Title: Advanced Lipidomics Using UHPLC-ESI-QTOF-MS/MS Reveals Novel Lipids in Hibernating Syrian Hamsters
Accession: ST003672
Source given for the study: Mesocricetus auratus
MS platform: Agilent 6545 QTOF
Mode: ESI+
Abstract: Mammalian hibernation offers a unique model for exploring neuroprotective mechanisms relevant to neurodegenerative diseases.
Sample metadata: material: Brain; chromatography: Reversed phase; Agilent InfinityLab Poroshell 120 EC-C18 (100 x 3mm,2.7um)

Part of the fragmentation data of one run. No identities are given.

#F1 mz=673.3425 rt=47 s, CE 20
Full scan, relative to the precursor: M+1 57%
116.8876	11
193.1225	9
219.9207	7
296.9495	20
343.9223	6
360.0494	7
361.0395	18
379.9035	9
385.9531	3
395.0823	17
519.2442	4
537.0007	12
629.2567	21
673.3432	100

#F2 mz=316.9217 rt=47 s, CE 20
95.0868	20
108.9458	100
136.9373	17
153.0546	16
160.0875	55
198.1156	16

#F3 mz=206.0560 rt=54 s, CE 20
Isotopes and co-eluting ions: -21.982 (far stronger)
124.1129	40
149.0933	100

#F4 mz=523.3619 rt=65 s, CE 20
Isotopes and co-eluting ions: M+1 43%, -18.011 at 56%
59.0610	100
79.0537	16
104.1092	24
137.0452	79
241.0852	9
319.1706	14
327.0991	9
423.1800	8
431.3063	9
442.8026	9
443.7986	15
447.2980	11
462.0851	19
465.3038	8

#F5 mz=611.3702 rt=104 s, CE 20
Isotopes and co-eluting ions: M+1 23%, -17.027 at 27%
59.0606	100
220.9712	6
297.2173	7
313.2736	6
439.3040	8
551.1716	4
562.3265	14
611.3760	18

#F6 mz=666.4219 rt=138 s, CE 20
184.0727	100
185.0783	11
287.1110	6
480.3453	5
666.4293	26

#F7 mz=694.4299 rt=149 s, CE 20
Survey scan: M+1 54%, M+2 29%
124.9976	10
184.0729	100
185.0776	6
270.0724	6
314.0370	5
330.2838	15
411.1078	8
458.2525	5
509.3868	4
554.3754	7
658.3854	12
676.4073	10
694.4318	45

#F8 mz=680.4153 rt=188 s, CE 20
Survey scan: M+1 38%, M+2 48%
59.0615	63
60.0632	11
125.0013	7
184.0731	81
481.3525	12
495.3705	15
495.4011	13
521.3575	8
527.1439	6
539.3853	22
560.8874	6
637.3446	6
662.3629	6
680.4121	100

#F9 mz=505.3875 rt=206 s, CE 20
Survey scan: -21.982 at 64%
59.0604	100
77.0389	21
164.0118	8
184.0750	6
208.9044	10
239.1042	9
362.7899	6
369.7357	11
434.8016	15
455.3105	7
455.8891	4
488.2928	38

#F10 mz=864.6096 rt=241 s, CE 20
59.0608	41
135.0442	33
184.0730	55
310.1988	20
317.2855	36
321.1802	38
341.3023	48
399.2582	37
435.3398	41
611.3527	24
679.4871	40
688.9417	21
806.5614	100
864.5975	36

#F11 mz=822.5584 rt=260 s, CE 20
184.0708	100
341.3039	33
360.8861	44
468.1880	33
579.3850	21
619.5169	20
697.1862	48
702.8522	34
738.4788	53
741.4098	44
770.5590	30
804.4751	23
804.5328	23
804.5937	22

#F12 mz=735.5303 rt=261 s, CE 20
59.0609	100
60.0623	8
137.0957	12
153.0568	11
184.0714	23
305.1747	12
311.1619	7
326.2772	13
341.3050	5
499.2011	6
559.5106	7

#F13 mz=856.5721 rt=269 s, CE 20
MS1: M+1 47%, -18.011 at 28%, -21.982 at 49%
59.0617	20
184.0726	75
289.1469	25
341.3008	17
392.2947	20
455.3055	20
599.7859	14
639.4630	15
676.5806	17
681.0728	12
681.5174	23
798.5518	16
838.9189	27
856.5708	100

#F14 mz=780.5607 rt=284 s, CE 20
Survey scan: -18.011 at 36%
59.0609	100
60.0569	8
93.0663	7
184.0720	19
267.1383	17
329.2584	12
372.9778	7
497.1282	5
572.0203	18
608.3884	10
639.4619	5
639.4971	14
648.1854	13
763.4735	7

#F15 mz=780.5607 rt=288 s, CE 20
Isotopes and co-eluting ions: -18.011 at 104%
59.0612	100
184.0746	14
257.1880	13
281.0530	10
283.0496	6
356.0687	10
357.0664	9
358.0662	6
373.1093	6
375.0895	10
385.3306	7
432.0795	6
448.1268	6
638.3553	5

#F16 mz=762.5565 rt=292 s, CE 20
59.0607	100
112.8963	8
184.0714	19
221.1320	19
260.9870	10
358.9933	7
543.2759	15
590.3659	7
592.8754	4
648.2473	6
709.4934	5
744.5542	44
745.5608	9
762.5630	25

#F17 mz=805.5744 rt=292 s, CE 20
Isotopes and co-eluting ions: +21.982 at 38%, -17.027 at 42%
59.0617	100
91.0646	8
115.0733	8
183.1367	10
184.0750	8
208.9245	7
307.2426	9
443.8715	16
620.5208	8
627.8016	15
646.4077	19
667.9094	20
746.5295	8
747.5366	19

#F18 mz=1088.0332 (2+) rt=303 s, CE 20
101.0612	15
314.0847	18
533.1953	9
605.1794	100
606.1822	29
941.9716	29
942.4819	35
942.9861	13
1088.0266	61
1277.7670	12
1279.4840	9
1568.8529	13
1569.8638	32
1570.8772	15

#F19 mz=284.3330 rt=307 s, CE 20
57.0697	22
59.0591	67
76.9999	9
105.0272	21
284.3297	100

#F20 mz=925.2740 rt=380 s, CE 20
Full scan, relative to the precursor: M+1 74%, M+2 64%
223.0625	59
224.0617	16
281.0526	35
355.0672	17
356.0691	71
371.1009	81
372.0997	100
429.0859	57
430.0902	41
445.1224	36
446.1191	33
447.1123	27
459.2503	22
641.0424	14

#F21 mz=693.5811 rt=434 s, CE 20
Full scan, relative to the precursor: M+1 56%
59.0606	100
126.0920	8
191.1080	9
335.2198	9
341.3098	13
392.8312	6
407.2997	10
438.9245	9
516.9774	10
550.4861	8
564.5051	39
567.0824	6
622.8681	5
685.7244	12

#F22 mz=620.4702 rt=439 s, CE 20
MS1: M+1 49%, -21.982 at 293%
97.0620	11
133.0836	6
227.1265	11
317.2484	16
325.2732	9
335.2225	19
355.8714	10
415.2236	7
415.2448	5
441.3224	8
549.3044	5
568.3185	11
592.5538	6
620.4691	100

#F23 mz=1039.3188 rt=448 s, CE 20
59.0611	100
126.0884	10
918.3854	6

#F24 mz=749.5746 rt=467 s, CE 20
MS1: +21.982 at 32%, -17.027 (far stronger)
59.0601	43
177.1152	11
191.1270	4
416.9496	3
483.1298	5
652.4140	23
655.9241	3
659.5900	5
749.5745	100

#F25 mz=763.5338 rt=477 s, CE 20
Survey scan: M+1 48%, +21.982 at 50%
67.0545	24
75.0915	23
184.0711	17
239.2390	5
313.2736	5
325.2544	13
341.3023	14
577.5228	7
578.5213	100
579.5273	4
580.5236	6
622.4878	7
631.9275	4
651.5349	9

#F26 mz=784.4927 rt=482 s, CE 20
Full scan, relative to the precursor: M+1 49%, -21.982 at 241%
59.0615	14
67.0542	16
119.0045	12
151.1080	14
184.0720	54
186.0764	15
207.9976	23
363.0100	12
501.8205	11
570.3497	22
577.5226	10
651.5435	8
697.4719	13
784.4901	100

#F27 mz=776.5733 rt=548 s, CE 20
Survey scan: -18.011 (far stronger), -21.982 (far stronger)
59.0592	50
60.0622	68
86.0983	74
175.2182	16
184.0724	100
228.0367	64
591.5346	56
672.4667	39
673.4759	47
716.4462	24
718.5743	63
753.5900	91
754.5905	22
756.5543	66

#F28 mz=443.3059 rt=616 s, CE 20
45.0341	4
59.0613	100
117.1122	4
267.0530	6

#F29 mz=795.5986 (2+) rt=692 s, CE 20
655.5651	100
795.5917	21

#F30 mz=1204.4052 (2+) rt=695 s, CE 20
104.1071	20
627.5317	13
810.6002	100
811.5921	35
870.5457	4
1016.5058	10
1128.5562	14
1148.3182	17
1154.7949	6
1195.1432	5
1461.4484	6
1466.3561	8
1598.2025	20
1599.2064	47

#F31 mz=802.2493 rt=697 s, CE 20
59.0611	100
138.1272	5
266.2813	5
621.6015	40
622.6041	21
638.6063	10
639.6127	52
640.6130	29
671.4370	9

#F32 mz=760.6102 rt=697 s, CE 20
59.0595	13
184.0724	100
221.0826	13
281.0478	17
282.0510	10
283.0437	7
295.0995	10
356.0659	8
429.0887	8
430.0838	6
431.0870	11
504.1043	7
505.1085	10
760.6169	29

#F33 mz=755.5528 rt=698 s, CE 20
59.0609	100
95.0857	8
106.0235	9
121.1009	6
177.1112	11
178.0980	5
179.1446	6
364.2908	24
369.3537	10
392.2870	18
483.3668	25
591.5471	7
613.5492	9
614.5544	10

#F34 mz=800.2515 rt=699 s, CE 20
59.0611	35
620.5959	34
638.6077	100

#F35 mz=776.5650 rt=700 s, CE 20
59.0609	100
60.0634	16
184.0726	98
207.0997	6
299.1453	15
591.5727	9
596.5798	13
613.5999	18
614.5980	13
635.5828	11
705.4444	12
733.5086	17
768.5341	6
776.5559	53

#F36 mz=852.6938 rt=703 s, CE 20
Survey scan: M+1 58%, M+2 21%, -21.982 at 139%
59.0614	39
206.0204	7
523.1207	5
579.5272	10
694.5383	7
765.1647	11
810.5900	3
836.6160	7
852.6876	100

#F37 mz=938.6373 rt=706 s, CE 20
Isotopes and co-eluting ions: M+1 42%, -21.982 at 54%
59.0595	18
60.0569	3
355.0775	3
429.0930	11
499.2622	3
553.5081	8
645.3983	13
822.6094	15
832.2278	11
856.6223	8
857.6198	10
880.6592	18
928.5470	3
938.6272	100

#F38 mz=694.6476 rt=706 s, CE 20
59.0602	100
60.0655	5
168.1356	12
369.3682	11
483.0232	7
630.3286	9
677.5792	5

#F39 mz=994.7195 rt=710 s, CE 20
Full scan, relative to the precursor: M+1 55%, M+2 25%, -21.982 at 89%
59.0590	87
180.0611	30
262.0766	24
590.3306	15
593.2192	78
824.6447	17
849.6524	8
891.4802	18
897.5830	15
902.6822	4
974.6143	11
994.7071	100

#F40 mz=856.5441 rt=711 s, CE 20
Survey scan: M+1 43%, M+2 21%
59.0604	50
61.0686	5
89.0564	10
184.0717	27
193.1411	13
208.0011	6
349.1902	9
471.3522	7
566.2914	11
658.6441	7
676.6613	8
774.5393	54
798.6368	100
856.5370	32

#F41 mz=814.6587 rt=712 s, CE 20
59.0606	100
183.0632	5
184.0731	20
367.3206	24
368.3255	6
368.3469	5
390.2762	24
615.5732	7
634.6111	7
635.6179	4
652.6249	34
653.6256	8
756.5916	28
757.5931	6

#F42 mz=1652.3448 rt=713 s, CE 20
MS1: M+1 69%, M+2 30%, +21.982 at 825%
808.6591	64
809.6678	60
824.3201	4
826.6709	100
849.6573	34
1367.4375	13
1641.9421	8
1652.3481	26

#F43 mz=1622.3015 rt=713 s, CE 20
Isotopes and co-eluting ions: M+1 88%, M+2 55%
796.6174	20
822.6397	100
823.4675	16
823.6389	19
832.1180	6
875.6783	8
1564.4254	8
1622.2966	34

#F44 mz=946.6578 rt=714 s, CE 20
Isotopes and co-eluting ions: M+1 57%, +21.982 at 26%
59.0596	9
84.0809	4
301.2094	5
506.3086	5
864.6282	7
870.6424	100
871.6448	6
929.2695	13

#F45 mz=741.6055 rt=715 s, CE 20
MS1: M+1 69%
59.0602	100
130.1207	6
153.0926	6
289.1408	11
297.2831	7
332.1805	4
469.3467	9
483.3592	9
707.5784	10

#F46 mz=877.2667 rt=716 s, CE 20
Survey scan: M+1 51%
59.0613	100
120.9680	12
184.0727	55
192.1137	21
214.2523	10
577.5220	14
790.5560	12
817.6623	4
835.6371	7
835.6722	11
857.8787	18

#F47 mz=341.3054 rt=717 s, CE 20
75.0264	43
85.1014	100
103.0738	34
131.0731	8
162.1387	22
235.9067	31
259.1316	33
341.3086	26

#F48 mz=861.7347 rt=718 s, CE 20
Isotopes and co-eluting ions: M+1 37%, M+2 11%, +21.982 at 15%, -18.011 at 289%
59.0606	100
60.0647	6
641.6268	6
861.7335	9

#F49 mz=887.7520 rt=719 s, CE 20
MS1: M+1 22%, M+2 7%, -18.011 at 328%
59.0609	100
60.0648	8
667.6404	8
887.7504	17

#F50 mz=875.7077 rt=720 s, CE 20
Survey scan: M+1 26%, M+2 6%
59.0606	9
184.0731	24
816.6453	6
817.6511	100
818.6513	9

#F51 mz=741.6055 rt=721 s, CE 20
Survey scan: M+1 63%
59.0610	100
201.1126	6
310.2785	12
584.4754	6

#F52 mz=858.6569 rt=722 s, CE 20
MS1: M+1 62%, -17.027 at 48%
59.0592	100
81.0719	23
169.9652	33
170.9994	19
196.1820	40
456.3802	45
466.3119	15
659.5891	39
673.6102	98
673.7970	16
718.4378	22
801.6078	14
801.6513	16
858.6512	42

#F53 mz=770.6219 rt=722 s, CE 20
59.0609	100
179.1785	9
306.2866	9
306.3168	7
321.2791	6
379.3215	8
381.3349	6
390.2783	7
413.2986	8
497.3832	6
551.5079	6
569.3127	6
621.5778	12
735.6104	16

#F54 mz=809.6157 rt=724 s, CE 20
59.0608	17
85.0990	11
390.3141	2
392.2881	8
393.3003	4
418.3399	5
419.3419	3
497.3068	3
537.4858	3
608.4574	4
629.6028	2
630.6150	2
721.5635	3
809.6124	100

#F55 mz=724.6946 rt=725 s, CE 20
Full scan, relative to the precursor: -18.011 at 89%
59.0608	100
60.0621	7
133.0996	4

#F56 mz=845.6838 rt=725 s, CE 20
59.0608	100
126.0686	5
506.2847	6
535.8957	5
625.6238	18
659.5982	11
660.5980	16
661.6093	54
669.1677	5
690.5209	6
696.3518	5
788.6016	7

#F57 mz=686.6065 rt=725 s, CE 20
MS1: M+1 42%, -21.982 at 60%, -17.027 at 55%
59.0620	59
76.9984	15
150.1223	5
185.0776	30
309.2762	24
311.2036	7
313.2795	12
337.0319	12
380.9620	17
391.0223	48
431.0898	8
431.3858	7
555.0139	17
686.6053	100

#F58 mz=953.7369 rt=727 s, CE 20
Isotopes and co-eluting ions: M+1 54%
59.0596	100
427.4099	5
534.4965	5
574.4925	8
837.6727	8
872.6422	6
894.6379	6
896.6982	4
953.7370	4

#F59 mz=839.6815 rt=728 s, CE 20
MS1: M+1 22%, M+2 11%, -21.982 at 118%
59.0597	26
264.7237	2
298.3392	4
474.0884	1
500.5053	2
514.3340	2
602.2263	4
655.5699	2
784.6245	1
837.6830	2
837.7131	2
839.6786	100

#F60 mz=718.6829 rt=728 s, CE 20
59.0612	100
159.0979	28
180.9018	20
283.2636	32
297.2835	27
311.2958	9
347.2038	16
466.2270	19
549.1906	22
642.5080	18
701.4987	16
